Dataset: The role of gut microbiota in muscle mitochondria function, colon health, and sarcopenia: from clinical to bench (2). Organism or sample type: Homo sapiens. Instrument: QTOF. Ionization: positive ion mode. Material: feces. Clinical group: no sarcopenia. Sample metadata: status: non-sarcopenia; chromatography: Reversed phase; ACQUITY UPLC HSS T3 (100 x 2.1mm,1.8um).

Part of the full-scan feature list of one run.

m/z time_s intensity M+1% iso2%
888.5 459 1.2e4 37 8
373.3 459 1.0e4 23 -
819.5 459 3.7e3 42 15
119.1 463 6.8e3 9 -
415.2 464 1.1e5 17 2
432.2 464 6.7e4 16 2
437.2 464 2.9e4 17 2
453.2 464 8.1e3 21 9
281.1 464 2.5e3 21 -
851.4 464 2.4e3 42 -
135.1 464 1.9e3 - -
547.3 465 7.2e3 26 5
256.3 472 3.0e3 17 -
227.1 473 3.5e3 - -
513.4 474 3.1e3 29 9
415.2 477 9.1e3 19 -
437.2 477 4.4e3 23 -
99.0 478 7.4e3 - -
437.2 486 2.3e3 32 -
99.0 486 6.8e3 - -
415.2 486 5.2e3 22 8
185.1 490 2.0e3 - -
330.3 490 1.1e4 17 4
374.4 493 2.8e3 - -
865.5 496 2.2e3 48 -
892.5 496 2.1e3 38 -
785.6 497 2.8e5 48 8
357.3 497 3.6e4 19 2
807.6 498 2.7e5 41 8
431.3 498 1.0e4 19 7
415.3 498 9.7e3 19 3
823.5 498 8.7e3 42 12
767.6 498 3.7e3 43 10
413.3 500 5.0e3 22 -
805.6 500 3.2e3 43 -
408.3 501 4.8e3 23 -
852.6 501 2.2e3 73 20
420.3 502 8.9e3 35 7
438.4 502 4.2e3 - -
875.7 502 3.4e3 82 -
419.3 502 3.3e3 - -
439.4 502 2.1e3 26 -
460.3 502 2.1e3 - -
289.2 502 5.3e3 18 -
99.0 503 4.6e3 - -
99.0 508 6.6e3 - -
99.0 510 5.9e3 - -
468.4 510 2.4e3 29 -
401.3 511 2.0e3 - -
227.1 514 3.8e3 13 -
99.0 515 5.9e3 - -
223.2 519 1.9e4 12 -
454.3 521 2.4e3 21 -
506.4 526 3.2e3 28 -
99.0 528 5.0e3 - -
515.3 536 4.4e3 27 9
455.4 538 2.2e4 22 4
495.3 538 6.2e3 25 6
356.3 543 2.2e3 29 -
427.4 544 3.2e3 24 14
553.3 548 2.1e3 33 -
425.3 552 2.2e3 29 -
501.4 554 5.6e3 - -
443.4 554 4.8e3 25 -
501.4 556 8.3e3 24 5
358.3 560 3.3e3 22 -
453.3 561 2.1e3 17 -
510.4 561 2.0e3 28 -
335.3 566 3.8e3 20 -
353.3 567 8.9e3 18 -
375.3 567 6.8e3 17 -
185.1 570 2.3e3 - -
411.4 573 4.0e3 30 7
363.2 578 2.0e3 - -
309.2 578 1.9e3 19 -
429.3 582 1.4e4 17 4
523.3 583 5.7e3 23 -
487.4 583 1.9e3 30 -
471.3 584 2.6e3 33 -
399.3 585 2.6e4 16 -
359.3 585 1.1e4 20 -
551.3 587 2.0e3 - -
227.1 588 2.1e3 - -
283.3 591 6.1e3 18 -
323.3 591 1.9e3 - -
553.3 592 1.2e4 29 5
457.3 595 3.5e3 25 -
552.3 598 2.9e3 - -
553.3 598 2.7e4 23 4
227.1 599 3.3e3 13 10
185.1 599 2.3e3 - -
321.2 605 3.3e3 20 24
455.3 607 3.3e3 22 8
658.5 608 2.7e3 34 -
512.4 608 2.3e3 27 -
614.4 610 3.9e3 25 -
468.4 610 2.0e3 30 -
570.4 611 2.2e3 24 -
419.3 615 3.8e3 - -
441.3 621 1.8e3 31 -
441.3 623 4.2e3 21 -
404.3 623 2.7e3 24 -
403.3 623 2.5e3 - -
550.3 628 7.1e3 45 12
537.2 628 2.7e3 32 -
352.3 637 4.6e3 22 -
374.3 637 2.1e3 20 -
614.5 639 2.6e3 35 -
570.5 641 3.9e3 29 -
487.4 641 1.9e3 - -
526.4 642 4.9e3 26 -
482.4 644 5.1e3 23 -
922.0 645 4.5e4 - -
443.3 645 2.8e3 24 -
438.4 646 4.4e3 - -
538.4 646 3.1e3 - -
394.4 646 2.4e3 22 -
389.3 646 2.3e3 20 -
367.3 647 5.8e3 21 -
349.3 647 2.4e3 33 -
256.3 650 3.1e3 15 -
551.3 651 9.5e3 26 4
600.4 653 9.1e3 35 6
600.4 662 3.3e3 39 -
282.3 663 7.3e3 16 -
567.3 665 3.3e3 26 -
459.3 665 1.9e3 29 -
496.4 671 2.0e3 29 -
452.4 672 2.0e3 22 -
297.3 672 2.2e3 21 -
536.3 674 1.5e4 40 8
608.3 674 1.9e3 31 -
549.2 674 4.7e3 30 12
600.4 676 2.0e3 - -
313.3 681 3.1e3 19 -
335.3 681 2.7e3 18 -
565.3 683 3.6e3 32 -
593.3 685 4.8e3 32 -
445.4 692 6.5e3 26 7
427.4 692 3.2e4 21 3
485.4 693 1.6e4 21 4
338.3 695 4.6e3 20 -
445.4 700 2.1e3 31 -
485.4 702 2.0e3 34 -
413.4 707 3.1e3 25 -
535.3 721 1.0e4 27 5
227.1 724 3.8e3 - -
104.1 726 4.2e3 - -
269.0 726 2.5e4 - -
105.0 726 1.4e4 - -
187.0 726 7.9e3 - -
285.0 726 6.1e3 - -
351.0 726 5.1e3 - -
433.0 726 5.1e3 - -
515.0 726 3.1e3 - -
449.0 726 2.1e3 - -
367.0 726 2.1e3 - -
345.0 727 3.4e3 - -
263.0 728 4.9e3 - -
181.0 728 5.7e3 - -
124.0 728 3.2e3 15 13
421.0 728 2.8e3 - -
323.0 728 2.6e3 - -
339.0 729 9.1e3 7 -
241.0 729 4.4e3 17 12
399.0 729 1.9e3 - -
257.0 730 6.3e4 4 1
415.0 730 1.7e4 7 3
140.0 730 9.8e3 - -
572.9 730 5.4e3 12 6
497.0 730 3.2e3 14 -
157.0 730 3.0e3 - -
298.0 730 2.5e3 - -
99.0 731 4.1e4 2 1
274.9 731 2.9e3 12 -
158.0 732 4.6e3 - -
263.0 738 2.2e3 - -
185.1 740 3.0e3 - -
922.0 746 9.8e4 - -
923.0 769 1.6e4 - -
922.0 777 1.7e5 - -
104.0 785 4.1e3 9 -
923.0 790 2.2e4 - -
140.0 794 7.1e3 - -
159.0 796 2.6e3 - -
159.0 797 3.0e3 - -
922.0 798 2.0e5 - -
159.0 801 3.0e3 - -
159.0 809 3.7e3 - -
922.0 810 2.0e5 - -
173.0 813 3.5e3 - -
159.0 814 3.9e3 - -
215.0 816 6.4e3 - -
173.0 819 3.8e3 - -
159.0 819 4.7e3 - -
99.0 827 6.6e4 - -
159.0 827 4.3e3 - -
99.0 832 7.0e4 - -
